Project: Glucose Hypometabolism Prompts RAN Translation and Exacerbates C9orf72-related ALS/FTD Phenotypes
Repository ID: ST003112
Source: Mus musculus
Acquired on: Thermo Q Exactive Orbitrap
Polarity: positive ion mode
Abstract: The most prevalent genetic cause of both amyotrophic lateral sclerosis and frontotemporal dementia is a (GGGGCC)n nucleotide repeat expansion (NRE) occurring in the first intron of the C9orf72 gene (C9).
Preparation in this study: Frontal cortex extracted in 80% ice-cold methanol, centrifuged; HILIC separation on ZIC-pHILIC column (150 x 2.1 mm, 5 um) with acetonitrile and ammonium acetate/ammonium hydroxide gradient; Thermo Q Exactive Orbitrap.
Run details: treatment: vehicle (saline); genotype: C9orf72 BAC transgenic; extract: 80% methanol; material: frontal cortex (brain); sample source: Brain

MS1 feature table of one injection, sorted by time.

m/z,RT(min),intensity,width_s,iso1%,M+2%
226.164,13.56,1.8e4,22,-,-
235.912,13.58,3.7e4,83,-,-
290.097,13.60,2.7e4,18,-,-
263.086,13.63,3.5e5,12,10,-
305.000,13.63,4.0e4,13,-,-
285.068,13.63,2.7e4,8,-,-
375.113,13.65,6.9e4,13,-,-
163.125,13.65,3.7e4,78,-,-
122.081,13.65,2.7e4,107,-,-
308.071,13.65,2.3e4,12,-,-
129.146,13.65,1.9e4,28,-,-
180.065,13.65,1.9e4,52,-,-
635.139,13.69,7.9e4,13,25,-
195.087,13.69,2.1e4,61,-,-
306.074,13.69,1.9e4,34,-,-
307.082,13.71,1.6e5,13,31,-
230.124,13.71,6.3e4,42,-,-
176.037,13.71,5.6e4,12,-,-
212.148,13.71,5.6e4,85,-,-
306.092,13.71,5.3e4,12,-,-
163.139,13.71,3.6e4,97,-,-
97.039,13.71,3.4e4,353,-,-
709.933,13.71,2.9e4,20,-,-
274.013,13.73,6.1e4,16,-,-
746.095,13.73,2.4e4,15,-,-
249.071,13.78,2.1e5,11,10,-
202.143,13.78,1.9e4,26,-,-
151.096,13.80,3.4e5,305,9,-
271.052,13.80,2.2e4,9,-,-
509.153,13.82,4.5e4,15,-,-
188.127,13.82,2.8e4,332,-,-
173.078,13.82,2.6e4,34,-,-
96.063,13.82,2.0e4,193,-,-
334.123,13.82,1.8e4,9,-,-
188.139,13.85,2.3e4,16,-,-
106.045,13.85,2.1e4,56,-,-
183.974,13.87,6.4e4,94,-,-
109.076,13.87,4.8e4,324,-,-
319.112,13.87,2.0e4,11,-,-
158.922,13.89,2.8e4,123,-,-
142.948,13.91,1.4e5,126,-,-
220.925,13.91,4.7e4,43,-,-
70.065,13.96,1.8e4,92,-,-
157.080,13.98,4.8e4,57,-,-
710.076,13.98,2.4e4,34,-,-
347.228,13.98,2.3e4,22,-,-
167.117,13.98,2.0e4,46,-,-
198.123,13.98,1.9e4,35,-,-
116.070,14.00,3.7e5,27,6,-
115.086,14.00,1.4e5,36,-,-
246.921,14.00,1.9e4,20,-,-
157.060,14.00,1.8e4,19,-,-
203.150,14.02,7.6e4,18,-,-
126.102,14.02,3.7e4,260,-,-
334.034,14.02,2.5e4,14,-,-
354.283,14.02,1.8e4,9,-,-
590.087,14.04,4.8e4,13,-,-
542.126,14.04,2.1e4,6,-,-
428.035,14.06,3.0e4,23,-,-
164.070,14.06,2.6e4,162,-,-
188.091,14.06,2.0e4,56,-,-
115.063,14.06,2.0e4,234,-,-
612.179,14.08,4.9e4,11,-,-
208.133,14.08,2.4e4,299,-,-
336.139,14.11,3.9e5,10,12,-
322.123,14.11,1.3e5,10,-,-
366.149,14.11,5.6e4,10,-,-
452.149,14.11,5.0e4,11,-,-
350.154,14.11,4.1e4,13,-,-
212.085,14.11,4.0e4,23,-,-
202.107,14.11,2.7e4,203,-,-
259.091,14.11,2.6e4,11,-,-
215.094,14.11,2.4e4,22,-,-
216.122,14.11,1.9e4,239,-,-
408.160,14.13,4.0e5,11,15,-
538.166,14.13,3.7e5,11,17,5
287.086,14.13,2.1e5,11,13,-
363.149,14.13,1.3e5,11,16,-
475.202,14.13,1.2e5,10,26,-
70.128,14.13,9.7e4,8,-,-
609.186,14.13,7.6e4,8,44,-
155.081,14.13,7.1e4,374,-,-
451.165,14.13,6.7e4,14,-,-
378.186,14.13,4.8e4,17,-,-
647.142,14.13,4.6e4,9,-,-
212.105,14.13,4.2e4,15,-,-
516.184,14.13,3.7e4,9,-,-
70.128,14.13,3.5e4,8,-,-
247.177,14.13,2.8e4,10,-,-
392.165,14.13,2.7e4,10,-,-
76.273,14.13,2.6e4,9,-,-
108.044,14.13,2.4e4,19,-,-
378.149,14.13,2.3e4,10,-,-
365.035,14.13,2.3e4,9,-,-
236.072,14.13,2.2e4,17,-,-
436.191,14.13,2.2e4,8,-,-
133.075,14.13,2.1e4,17,-,-
422.175,14.13,2.0e4,8,-,-
70.240,14.13,2.0e4,6,-,-
349.060,14.15,1.6e5,13,15,-
158.044,14.15,7.3e4,13,-,-
447.037,14.15,6.8e4,11,-,-
626.213,14.15,5.4e4,8,-,-
269.075,14.15,5.1e4,10,-,-
250.050,14.15,4.7e4,18,-,-
212.083,14.15,4.3e4,15,-,-
241.081,14.15,3.9e4,10,-,-
653.150,14.15,3.8e4,8,-,-
371.043,14.15,3.7e4,13,-,-
123.594,14.15,2.9e4,14,-,-
389.075,14.15,2.5e4,8,-,-
418.155,14.15,2.4e4,13,-,-
465.218,14.15,2.3e4,8,-,-
195.076,14.15,2.2e4,8,-,-
163.086,14.15,2.1e4,104,-,-
185.076,14.15,1.9e4,8,-,-
667.080,14.17,7.9e4,13,-,-
199.180,14.17,7.6e4,282,-,-
155.117,14.17,6.0e4,359,-,-
136.039,14.17,2.4e4,20,-,-
208.074,14.17,2.4e4,18,-,-
320.108,14.17,2.3e4,19,-,-
140.034,14.17,2.3e4,57,-,-
218.211,14.17,2.0e4,46,-,-
710.219,14.17,2.0e4,10,-,-
232.169,14.17,1.8e4,33,-,-
684.200,14.17,1.8e4,125,-,-
355.017,14.19,1.8e5,11,10,-
201.123,14.19,1.9e4,270,-,-
211.107,14.19,1.8e4,25,-,-
315.157,14.21,2.7e4,27,-,-
108.068,14.21,1.8e4,59,-,-
263.086,14.23,3.7e5,14,10,-
161.121,14.23,1.1e5,12,-,-
245.076,14.23,6.7e4,15,-,-
218.149,14.23,6.1e4,17,-,-
372.215,14.23,6.0e4,17,-,-
372.044,14.23,5.6e4,11,-,-
161.117,14.23,4.3e4,103,-,-
709.932,14.23,3.0e4,38,-,-
376.999,14.23,2.6e4,10,-,-
260.171,14.23,2.3e4,17,-,-
145.108,14.23,2.1e4,19,-,-
184.107,14.23,1.9e4,47,-,-
102.127,14.25,9.2e4,375,-,-
161.134,14.25,6.5e4,18,-,-
285.068,14.25,3.1e4,12,-,-
181.096,14.25,3.0e4,328,-,-
223.058,14.25,2.1e4,79,-,-
183.110,14.28,9.7e4,14,-,-
133.075,14.28,2.3e4,16,-,-
183.076,14.28,2.0e4,252,-,-
304.247,14.28,1.9e4,50,-,-
205.092,14.30,1.8e4,12,-,-
162.125,14.32,1.4e5,16,-,-
291.081,14.32,9.8e4,12,-,-
313.063,14.32,5.2e4,12,-,-
271.053,14.32,4.3e4,12,-,-
173.164,14.32,1.9e4,98,-,-
74.060,14.34,1.9e5,361,-,-
72.081,14.34,9.8e4,21,-,-
249.071,14.36,2.1e5,13,9,-
126.066,14.38,4.9e4,361,-,-
308.019,14.38,3.6e4,12,-,-
121.076,14.38,1.9e4,123,-,-
444.030,14.43,3.4e5,16,-,-
466.012,14.43,3.8e4,16,-,-
606.082,14.45,1.4e5,15,19,-
133.075,14.45,1.9e4,8,-,-
152.056,14.45,1.9e4,61,-,-
519.177,14.45,1.8e4,20,-,-
259.020,14.47,2.9e4,23,-,-
628.064,14.47,2.4e4,12,-,-
445.034,14.49,3.7e4,17,-,-
360.011,14.52,9.4e4,15,-,-
355.056,14.52,4.5e4,13,-,-
163.139,14.52,3.5e4,17,-,-
277.031,14.52,3.5e4,19,-,-
212.105,14.52,2.7e4,20,-,-
262.896,14.52,2.1e4,13,-,-
294.057,14.52,2.0e4,21,-,-
310.086,14.54,1.5e5,27,-,-
194.048,14.54,9.7e4,16,-,-
142.938,14.54,9.5e4,13,-,-
183.965,14.54,8.9e4,13,-,-
163.127,14.54,3.9e4,66,-,-
262.887,14.54,3.2e4,9,-,-
262.050,14.54,2.2e4,17,-,-
133.075,14.54,1.9e4,7,-,-
158.912,14.54,1.9e4,8,-,-
309.094,14.56,3.8e5,27,15,5
164.920,14.56,5.3e4,15,-,-
308.071,14.56,2.3e4,9,-,-
224.991,14.56,1.8e4,8,-,-
248.076,14.65,6.3e4,11,-,-
270.057,14.65,5.7e4,11,-,-
295.058,14.65,3.8e4,12,-,-
247.096,14.65,2.3e4,124,-,-
742.198,14.67,1.9e4,9,-,-
163.139,14.72,3.6e4,36,-,-
